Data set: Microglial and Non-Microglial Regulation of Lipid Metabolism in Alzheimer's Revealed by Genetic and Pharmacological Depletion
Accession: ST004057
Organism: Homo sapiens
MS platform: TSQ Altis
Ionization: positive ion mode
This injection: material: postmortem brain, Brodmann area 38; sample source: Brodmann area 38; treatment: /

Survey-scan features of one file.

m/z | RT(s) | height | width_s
244.0 | 2 | 6.2e5 | 3
296.1 | 2 | 4.0e5 | 3
557.3 | 2 | 3.4e5 | 9
230.1 | 2 | 1.2e6 | 3
411.2 | 2 | 6.8e5 | 3
381.2 | 2 | 4.5e5 | 3
382.1 | 2 | 2.8e5 | 3
356.2 | 2 | 2.5e5 | 3
324.1 | 2 | 1.5e5 | 4
437.2 | 3 | 7.3e5 | 3
532.3 | 3 | 4.8e5 | 3
438.2 | 3 | 4.4e5 | 4
200.2 | 3 | 3.8e5 | 5
489.2 | 3 | 2.3e5 | 3
225.0 | 4 | 1.1e6 | 3
275.1 | 4 | 6.4e5 | 3
274.1 | 4 | 6.3e5 | 3
359.1 | 4 | 5.0e5 | 3
420.2 | 4 | 4.9e5 | 3
538.3 | 4 | 3.9e5 | 6
487.2 | 4 | 3.5e5 | 3
578.2 | 4 | 2.9e5 | 6
484.1 | 4 | 2.5e5 | 3
456.3 | 4 | 1.7e5 | 6
509.3 | 5 | 2.8e5 | 3
208.0 | 5 | 2.0e5 | 6
590.8 | 5 | 1.8e5 | 6
579.7 | 5 | 1.0e5 | 3
336.1 | 6 | 4.7e5 | 3
454.3 | 6 | 4.1e5 | 3
404.2 | 6 | 3.6e5 | 6
453.3 | 6 | 3.4e5 | 3
534.4 | 6 | 3.3e5 | 6
428.3 | 6 | 3.0e5 | 3
254.1 | 6 | 2.5e5 | 3
292.2 | 6 | 1.3e5 | 3
558.8 | 6 | 1.0e5 | 5
323.1 | 6 | 5.0e5 | 6
465.2 | 6 | 3.2e5 | 3
537.3 | 6 | 3.0e5 | 8
412.1 | 6 | 2.9e5 | 3
514.2 | 6 | 1.8e5 | 3
491.3 | 7 | 7.9e5 | 4
492.3 | 7 | 6.7e5 | 3
455.2 | 7 | 4.8e5 | 3
411.1 | 7 | 2.5e5 | 5
588.9 | 7 | 2.1e5 | 5
310.1 | 7 | 1.9e5 | 3
343.1 | 8 | 7.2e5 | 3
344.1 | 8 | 5.5e5 | 3
342.2 | 8 | 5.2e5 | 3
552.3 | 8 | 4.4e5 | 7
494.4 | 8 | 4.2e5 | 4
345.1 | 8 | 4.0e5 | 3
296.1 | 8 | 4.0e5 | 3
460.2 | 8 | 3.2e5 | 3
554.4 | 8 | 3.1e5 | 3
418.2 | 8 | 2.5e5 | 5
508.3 | 8 | 2.5e5 | 5
398.2 | 8 | 2.1e5 | 3
489.2 | 9 | 3.1e5 | 5
591.6 | 9 | 1.8e5 | 9
594.9 | 9 | 1.8e5 | 12
500.3 | 9 | 1.6e5 | 4
422.1 | 9 | 1.0e5 | 4
430.2 | 10 | 6.2e5 | 3
432.2 | 10 | 6.1e5 | 5
341.1 | 10 | 5.3e5 | 5
431.2 | 10 | 4.9e5 | 3
383.1 | 10 | 3.1e5 | 7
367.1 | 10 | 1.1e6 | 3
470.3 | 10 | 2.2e5 | 6
362.2 | 10 | 1.8e5 | 3
572.9 | 10 | 1.2e5 | 14
444.2 | 10 | 9.6e4 | 3
471.3 | 11 | 3.7e5 | 3
428.2 | 11 | 2.3e5 | 4
536.3 | 11 | 2.2e5 | 7
318.1 | 11 | 2.1e5 | 3
298.2 | 11 | 2.0e5 | 3
504.5 | 11 | 1.9e5 | 6
278.1 | 11 | 1.9e5 | 5
408.2 | 11 | 1.7e5 | 6
598.9 | 11 | 1.2e5 | 7
499.1 | 11 | 1.0e5 | 6
256.3 | 12 | 6.1e5 | 3
307.2 | 12 | 6.1e5 | 3
423.2 | 12 | 3.3e5 | 3
448.2 | 12 | 2.6e5 | 5
505.3 | 12 | 2.6e5 | 3
414.2 | 12 | 2.6e5 | 3
540.3 | 12 | 2.4e5 | 5
342.2 | 12 | 2.1e5 | 3
272.1 | 12 | 1.4e5 | 9
404.3 | 13 | 4.8e5 | 3
294.1 | 13 | 2.9e5 | 3
590.5 | 13 | 2.4e5 | 6
461.2 | 13 | 2.0e5 | 3
378.2 | 13 | 1.5e5 | 3
356.7 | 13 | 1.3e5 | 10
568.7 | 13 | 1.2e5 | 6
418.5 | 13 | 9.3e4 | 7
565.4 | 14 | 4.4e5 | 3
376.3 | 14 | 3.8e5 | 2
434.2 | 14 | 1.7e5 | 4
575.1 | 14 | 1.2e5 | 5
474.3 | 14 | 4.1e5 | 3
488.3 | 14 | 2.2e5 | 6
487.2 | 14 | 2.0e5 | 5
558.0 | 14 | 1.6e5 | 6
507.1 | 14 | 1.3e5 | 8
555.9 | 14 | 1.1e5 | 8
565.0 | 14 | 9.8e4 | 8
534.2 | 14 | 9.8e4 | 6
225.0 | 15 | 1.3e6 | 3
223.0 | 15 | 1.2e6 | 3
431.1 | 15 | 3.2e5 | 3
483.3 | 15 | 2.2e5 | 5
569.9 | 15 | 1.4e5 | 6
555.2 | 15 | 1.3e5 | 3
580.9 | 15 | 1.0e5 | 6
516.9 | 15 | 1.0e5 | 5
252.1 | 16 | 3.2e5 | 3
484.3 | 16 | 2.8e5 | 6
337.0 | 17 | 2.3e7 | 3
335.1 | 17 | 5.7e6 | 3
301.1 | 17 | 3.6e6 | 3
351.1 | 17 | 2.5e6 | 2
313.1 | 17 | 2.0e6 | 3
353.1 | 17 | 1.8e6 | 2
299.1 | 17 | 1.6e6 | 2
329.1 | 17 | 1.5e6 | 2
331.1 | 17 | 1.3e6 | 3
355.1 | 17 | 1.3e6 | 2
314.1 | 17 | 1.2e6 | 3
356.9 | 17 | 1.1e6 | 6
343.1 | 17 | 1.1e6 | 2
348.1 | 17 | 9.9e5 | 2
341.1 | 17 | 9.7e5 | 3
333.1 | 17 | 8.7e5 | 3
347.1 | 17 | 7.2e5 | 3
345.1 | 17 | 6.3e5 | 3
323.1 | 17 | 6.3e5 | 3
332.2 | 17 | 5.9e5 | 3
360.1 | 17 | 5.8e5 | 2
359.1 | 17 | 5.7e5 | 2
328.2 | 17 | 5.4e5 | 2
322.1 | 17 | 5.4e5 | 2
596.5 | 17 | 3.5e5 | 7
553.3 | 17 | 3.2e5 | 2
298.3 | 17 | 2.7e5 | 6
312.2 | 17 | 2.2e5 | 3
403.2 | 17 | 2.0e5 | 3
357.5 | 17 | 1.5e5 | 3
405.2 | 18 | 4.1e5 | 3
594.3 | 18 | 3.7e5 | 7
310.1 | 18 | 2.6e5 | 3
406.2 | 18 | 2.5e5 | 3
368.3 | 18 | 2.0e5 | 3
462.1 | 18 | 1.8e5 | 4
237.2 | 18 | 9.4e5 | 3
578.3 | 18 | 8.5e5 | 4
238.0 | 18 | 3.7e5 | 3
290.1 | 18 | 3.3e5 | 2
435.2 | 18 | 3.1e5 | 4
388.1 | 18 | 2.7e5 | 3
542.3 | 18 | 2.3e5 | 3
573.3 | 18 | 2.3e5 | 4
325.1 | 19 | 1.3e6 | 3
580.3 | 19 | 7.5e5 | 3
471.3 | 19 | 5.8e5 | 4
244.0 | 19 | 4.4e5 | 3
385.2 | 19 | 3.7e5 | 3
525.4 | 19 | 3.6e5 | 3
524.3 | 19 | 3.2e5 | 2
486.2 | 19 | 2.0e5 | 6
422.2 | 19 | 1.9e5 | 5
375.2 | 19 | 9.2e4 | 3
327.2 | 20 | 1.0e6 | 2
309.1 | 20 | 1.0e6 | 3
429.2 | 20 | 9.2e5 | 3
328.1 | 20 | 4.6e5 | 3
230.0 | 20 | 4.3e5 | 3
508.4 | 20 | 3.8e5 | 5
427.3 | 20 | 2.3e5 | 5
329.1 | 20 | 2.2e5 | 3
523.4 | 20 | 1.8e5 | 4
269.0 | 21 | 1.2e6 | 3
437.3 | 21 | 1.1e6 | 3
343.1 | 21 | 6.5e5 | 3
438.2 | 21 | 5.6e5 | 3
311.1 | 21 | 5.2e5 | 3
342.2 | 21 | 4.8e5 | 3
363.3 | 21 | 3.7e5 | 5
203.0 | 21 | 2.6e5 | 3
202.2 | 21 | 1.7e5 | 3
453.2 | 21 | 1.4e5 | 3
539.6 | 21 | 1.2e5 | 6
395.7 | 21 | 9.0e4 | 5
239.1 | 22 | 1.7e6 | 3
